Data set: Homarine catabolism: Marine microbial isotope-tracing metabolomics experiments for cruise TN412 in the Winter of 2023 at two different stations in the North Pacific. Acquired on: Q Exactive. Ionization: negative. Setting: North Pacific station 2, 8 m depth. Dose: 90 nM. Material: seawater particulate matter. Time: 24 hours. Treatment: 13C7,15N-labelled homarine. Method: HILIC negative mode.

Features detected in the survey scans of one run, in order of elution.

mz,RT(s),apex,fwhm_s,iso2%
264.100,475,5.3e4,10,-
246.100,475,5.3e4,5,-
147.075,475,5.0e4,18,-
192.077,475,5.0e4,5,-
101.060,477,1.4e5,161,-
152.082,477,7.0e4,32,-
68.024,477,7.0e4,20,-
170.047,477,6.5e4,21,-
220.084,477,5.3e4,15,-
252.100,477,5.0e4,10,-
111.055,478,5.5e5,95,-
98.035,478,2.0e5,15,-
96.008,478,1.5e5,26,-
84.027,478,1.4e5,8,-
148.062,478,1.3e5,11,-
218.068,478,6.0e4,15,-
160.087,478,5.5e4,17,-
83.043,478,4.6e4,38,-
76.987,478,5.4e5,7,-
73.016,478,1.4e5,13,-
121.028,480,5.3e4,18,-
224.094,481,7.0e4,52,-
170.072,481,5.6e4,15,-
110.037,481,5.0e4,11,-
93.019,481,4.8e4,17,-
144.043,481,4.6e4,15,-
223.074,482,1.1e5,6,-
232.084,482,7.5e4,22,-
251.105,482,6.5e4,66,-
240.089,482,5.9e4,21,-
240.100,482,5.8e4,14,-
148.070,482,5.7e4,20,-
189.041,482,5.1e4,11,-
188.082,482,5.0e4,21,-
231.100,482,4.7e4,9,-
116.071,484,2.6e5,14,-
178.071,485,2.7e5,14,-
85.003,485,6.0e4,15,-
250.037,485,4.9e4,10,-
179.057,487,1.2e5,11,-
219.088,487,4.8e4,8,-
214.081,488,1.1e5,17,-
61.027,488,7.8e4,36,-
134.048,489,5.5e4,13,-
129.031,489,4.9e4,12,-
126.066,490,6.0e4,4,-
129.091,492,6.3e4,71,-
144.957,492,5.1e4,13,-
126.986,493,2.1e5,22,-
106.980,493,1.0e5,21,-
203.057,494,6.1e4,35,-
150.016,494,4.9e4,12,-
69.016,494,4.6e4,13,-
294.904,495,5.3e5,4,-
93.008,495,5.1e5,29,-
138.066,495,5.0e5,58,-
121.040,495,4.9e5,8,-
177.078,495,4.6e5,7,-
119.024,495,4.5e5,4,-
146.071,495,4.4e5,29,-
189.078,495,4.4e5,7,-
180.958,495,4.1e5,4,-
133.040,495,3.9e5,6,-
161.046,495,3.6e5,7,-
246.930,495,3.5e5,4,-
134.071,495,3.4e5,29,-
160.062,495,3.3e5,4,-
202.073,495,3.3e5,7,-
111.019,495,2.9e5,8,-
200.094,495,2.9e5,5,-
201.078,495,2.7e5,6,-
137.035,495,2.7e5,28,-
179.057,495,2.6e5,4,-
151.062,495,2.6e5,4,-
184.062,495,2.4e5,7,-
183.067,495,2.4e5,7,-
94.004,495,2.3e5,5,-
94.029,495,2.3e5,17,-
178.062,495,2.2e5,4,-
174.067,495,2.1e5,6,-
228.089,495,2.1e5,6,-
120.019,495,2.0e5,8,-
191.093,495,2.0e5,7,-
104.024,495,1.9e5,9,-
76.003,495,1.9e5,9,-
156.942,495,1.8e5,4,-
205.073,495,1.8e5,5,-
312.902,495,1.7e5,4,-
159.030,495,1.7e5,5,-
127.050,495,1.7e5,6,-
255.100,495,1.7e5,4,-
164.082,495,1.7e5,11,-
188.057,495,1.6e5,7,-
203.093,495,1.6e5,13,-
110.024,495,1.6e5,7,-
147.030,495,1.6e5,6,-
94.040,495,1.5e5,11,-
158.035,495,1.5e5,12,-
137.046,495,1.5e5,7,-
222.915,495,1.5e5,5,-
211.073,495,1.5e5,7,-
204.089,495,1.5e5,9,-
241.084,495,1.4e5,6,-
151.051,495,1.4e5,6,-
193.073,495,1.4e5,9,-
217.073,495,1.4e5,6,-
119.035,495,1.3e5,5,-
176.057,495,1.3e5,6,-
196.062,495,1.3e5,29,-
176.082,495,1.3e5,6,-
184.967,495,1.3e5,6,-
185.046,495,1.2e5,5,-
268.925,495,1.2e5,5,-
218.105,495,1.2e5,7,-
172.070,495,1.2e5,4,-
172.051,495,1.2e5,16,-
72.992,495,1.2e5,36,-
149.082,495,1.2e5,8,-
112.039,495,1.2e5,16,-
180.077,495,1.2e5,13,-
190.062,495,1.1e5,5,-
418.866,495,1.1e5,5,-
230.105,495,1.1e5,4,-
176.046,495,1.1e5,13,-
153.066,495,1.1e5,7,-
162.030,495,1.1e5,4,-
108.032,495,1.1e5,7,-
110.071,495,1.0e5,6,-
227.105,495,1.0e5,4,-
192.089,495,1.0e5,11,-
182.047,495,1.0e5,18,-
226.073,495,9.8e4,34,-
215.093,495,9.8e4,6,-
217.084,495,9.8e4,6,-
135.019,495,9.8e4,6,-
176.094,495,9.4e4,4,-
154.061,495,9.2e4,21,-
92.013,495,9.2e4,17,-
232.084,495,9.1e4,30,-
170.047,495,8.8e4,13,-
146.046,495,8.7e4,7,-
227.069,495,8.5e4,6,-
93.019,495,8.4e4,12,-
269.116,495,8.3e4,12,-
214.110,495,8.3e4,9,-
141.030,495,8.2e4,17,-
177.041,495,8.0e4,16,-
240.100,495,6.9e4,15,-
85.003,495,6.9e4,28,-
144.019,495,6.9e4,7,-
129.038,495,6.9e4,14,-
197.083,495,6.7e4,24,-
231.100,495,6.6e4,8,-
170.072,495,6.5e4,9,-
88.003,495,6.3e4,49,-
64.018,495,6.2e4,30,-
220.084,495,6.2e4,11,-
124.001,495,6.1e4,8,-
96.032,495,5.4e4,39,-
87.019,495,5.2e4,36,-
215.068,495,4.9e4,6,-
234.099,495,4.7e4,12,-
80.024,497,7.3e4,7,-
367.882,497,6.1e4,10,-
187.081,497,5.9e4,7,-
79.956,498,1.3e5,24,-
252.100,498,5.5e4,32,-
120.032,498,4.7e4,22,-
162.041,499,1.6e5,17,-
214.081,499,8.7e4,11,-
125.994,500,1.0e5,23,-
139.016,501,1.7e5,13,-
215.010,501,8.1e4,28,-
146.024,501,4.8e4,13,-
356.885,501,4.8e4,16,-
179.093,502,5.1e4,7,-
222.915,503,7.0e4,12,-
124.014,503,6.8e4,16,-
207.088,503,6.6e4,27,-
144.043,503,6.3e4,11,-
215.068,503,5.5e4,12,-
189.089,503,5.3e4,19,-
175.098,503,4.9e4,40,-
83.043,503,4.6e4,4,-
61.016,504,5.5e5,8,-
347.886,504,7.3e4,25,-
211.912,504,6.4e4,7,-
61.017,506,3.2e5,5,-
267.074,506,5.0e4,17,-
61.003,508,7.6e4,25,-
197.058,508,4.7e4,8,-
88.987,509,5.2e4,21,-
80.964,510,4.8e5,18,-
192.077,510,4.9e4,22,-
170.996,512,7.5e4,48,-
250.921,512,5.8e4,21,-
76.987,513,5.3e5,7,-
61.001,513,4.4e5,41,-
61.016,513,4.0e5,5,-
61.017,513,3.2e5,7,-
336.889,513,6.9e4,17,-
153.030,513,5.6e4,45,-
177.041,514,1.0e5,13,-
100.003,514,7.7e4,9,-
141.066,514,7.1e4,7,-
187.098,514,6.5e4,26,-
123.038,514,6.0e4,19,-
76.969,515,5.4e5,154,-
80.000,517,9.1e4,5,-
121.028,517,7.3e4,7,-
442.853,517,5.4e4,11,-
144.019,517,5.0e4,17,-
97.003,518,9.5e4,7,-
100.998,518,8.8e4,6,-
138.019,518,6.8e4,27,-
135.970,518,5.5e4,11,-
129.030,518,5.2e4,11,-
240.089,518,4.7e4,16,-
119.024,519,2.5e5,16,-
164.057,519,7.6e4,16,-
68.024,519,5.3e4,9,-
136.014,519,4.9e4,9,-
389.871,520,6.2e4,23,-
168.077,520,5.4e4,36,-
409.867,520,5.8e4,5,-
146.965,521,6.0e4,43,-
115.039,521,4.6e4,13,-
356.885,522,8.8e4,13,-
218.068,522,5.5e4,34,-
140.977,522,4.6e4,5,-
147.056,523,7.9e4,31,-
151.070,523,5.4e4,120,-
176.065,525,5.4e4,8,-
61.017,528,4.4e5,6,-
180.052,528,7.9e4,13,-
336.889,528,7.8e4,31,-
283.907,528,5.8e4,8,-
215.094,529,4.6e4,11,-
140.965,530,3.4e5,9,-
378.874,530,6.4e4,28,-
126.030,530,6.2e4,27,-
87.019,530,5.9e4,14,-
121.028,530,5.9e4,19,-
153.066,530,5.5e4,17,-
80.024,530,5.4e4,15,-
352.895,530,5.0e4,43,-
242.079,530,4.9e4,7,-
126.019,530,4.6e4,16,-
96.976,531,1.4e5,39,-
214.082,531,8.9e4,11,-
217.073,531,8.1e4,5,-
154.947,531,6.1e4,36,-
257.116,531,5.6e4,8,-
367.882,531,4.9e4,10,-
139.016,531,1.2e5,17,-
95.975,535,5.9e4,22,-
172.957,537,1.2e5,42,-
189.089,537,7.8e4,24,-
66.017,537,6.8e4,58,-
179.093,537,5.9e4,20,-
144.043,537,5.3e4,7,-
168.077,538,5.5e4,11,-
88.987,538,5.2e4,35,-
135.055,539,2.4e5,30,-
116.928,539,1.7e5,57,-
107.037,539,1.5e5,60,-
164.065,539,7.7e4,21,-
132.039,539,6.9e4,7,-
97.003,539,6.8e4,18,-
220.084,539,6.3e4,19,-
149.071,539,6.2e4,7,-
123.038,539,5.9e4,7,-
129.045,539,5.3e4,13,-
181.051,539,5.3e4,7,-
253.085,539,5.1e4,16,-
93.020,539,5.0e4,19,-
69.016,539,5.0e4,9,-
163.070,539,4.9e4,16,-
188.082,539,4.9e4,7,-
215.105,539,4.7e4,11,-
95.979,540,2.3e5,136,-
121.028,540,6.0e4,13,-
150.041,542,3.4e5,12,-
172.023,542,6.7e4,10,-
345.888,542,5.5e4,7,-
77.968,542,5.0e4,56,-
212.017,542,4.6e4,8,-
83.032,543,5.1e4,34,-
198.078,545,3.2e5,121,-
119.024,545,3.1e5,19,-
246.930,545,1.9e5,23,-
179.057,545,1.6e5,5,-
188.094,545,1.4e5,10,-
243.100,545,1.0e5,10,-
223.074,545,9.9e4,9,-
112.051,545,7.2e4,20,-
192.077,545,7.1e4,18,-
217.084,545,7.0e4,13,-
120.032,545,6.9e4,11,-
108.044,545,6.9e4,29,-
110.071,545,6.8e4,15,-
251.105,545,6.7e4,7,-
170.072,545,6.5e4,25,-
162.030,545,6.4e4,9,-
282.111,545,6.2e4,9,-
378.874,545,6.2e4,18,-
192.089,545,6.0e4,20,-
153.030,545,5.5e4,35,-
61.011,545,5.5e4,5,-
83.043,545,5.5e4,36,-
61.037,545,5.2e4,14,-
231.100,545,5.0e4,5,-
108.056,546,3.0e5,69,-
164.046,546,1.7e5,11,-
176.057,546,1.1e5,41,-
207.088,546,6.4e4,27,-
230.068,546,5.3e4,7,-
176.093,546,5.1e4,51,-
137.082,546,4.6e4,7,-
64.005,546,4.6e4,23,-
187.081,547,6.5e4,15,-
101.023,547,5.7e4,36,-
121.003,547,4.6e4,6,-
94.040,548,1.1e5,12,-
82.048,548,6.4e4,18,-
148.070,548,6.2e4,9,-
100.998,548,5.5e4,13,-
102.055,549,1.5e5,62,-
95.060,549,1.4e5,48,-
188.057,549,1.4e5,63,-
116.071,549,8.1e4,15,-
123.030,549,6.7e4,14,-
157.012,549,4.7e4,7,-
201.089,550,8.1e4,9,-
134.059,550,6.6e4,18,-
156.942,552,2.1e5,4,-
257.116,552,7.7e4,12,-
163.896,553,8.3e4,7,-
129.030,553,5.4e4,19,-
165.894,554,8.3e4,7,-
199.062,556,1.1e5,14,-
61.004,556,7.1e4,32,-
253.093,557,1.2e5,11,-
96.044,557,7.0e4,25,-
64.018,557,6.1e4,32,-
87.019,557,5.2e4,25,-
304.681,557,3.5e5,31,-
253.085,557,4.9e4,14,-
251.105,557,4.9e4,10,-
61.001,558,4.4e5,8,-
103.029,558,8.8e4,26,-
63.999,558,8.0e4,81,-
203.057,558,6.5e4,36,-
61.017,559,4.8e5,8,-
120.908,559,9.3e4,21,-
61.004,559,6.8e4,18,-
226.964,559,5.7e4,7,-
158.007,560,2.1e5,86,-
61.998,560,1.4e5,18,-
151.025,560,1.4e5,25,-
78.905,560,7.7e4,19,-
78.931,560,7.5e4,23,-
112.998,560,6.7e4,6,-
224.094,560,6.5e4,4,-
61.001,561,5.3e5,74,-
144.056,561,4.5e5,99,-
116.024,561,4.2e5,106,-
149.046,561,3.8e5,49,-
173.083,561,3.7e5,15,-
172.062,561,3.6e5,48,-
99.019,561,3.6e5,43,-
160.051,561,2.9e5,106,-
119.060,561,2.6e5,87,-
152.046,561,2.1e5,12,-
117.020,561,2.0e5,5,-
156.056,561,2.0e5,12,-
210.078,561,1.9e5,79,-
228.089,561,1.6e5,12,-
200.057,561,1.3e5,14,-
227.105,561,1.3e5,8,-
169.051,561,1.1e5,23,-
232.084,561,8.2e4,13,-
182.047,561,8.0e4,27,-
238.994,561,6.9e4,5,-
226.873,561,6.7e4,11,-
158.055,561,6.4e4,32,-
110.071,561,6.1e4,5,-
93.020,561,5.0e4,11,-
141.030,561,4.9e4,10,-
97.040,562,3.9e5,10,-
120.019,562,2.4e5,21,-
94.004,562,2.0e5,20,-
158.072,562,1.5e5,25,-
117.045,562,1.3e5,44,-
143.035,562,1.2e5,32,-
80.953,562,9.5e4,20,-
66.017,562,8.6e4,7,-
172.051,562,7.7e4,9,-
165.041,562,6.7e4,63,-
218.068,562,4.7e4,8,-
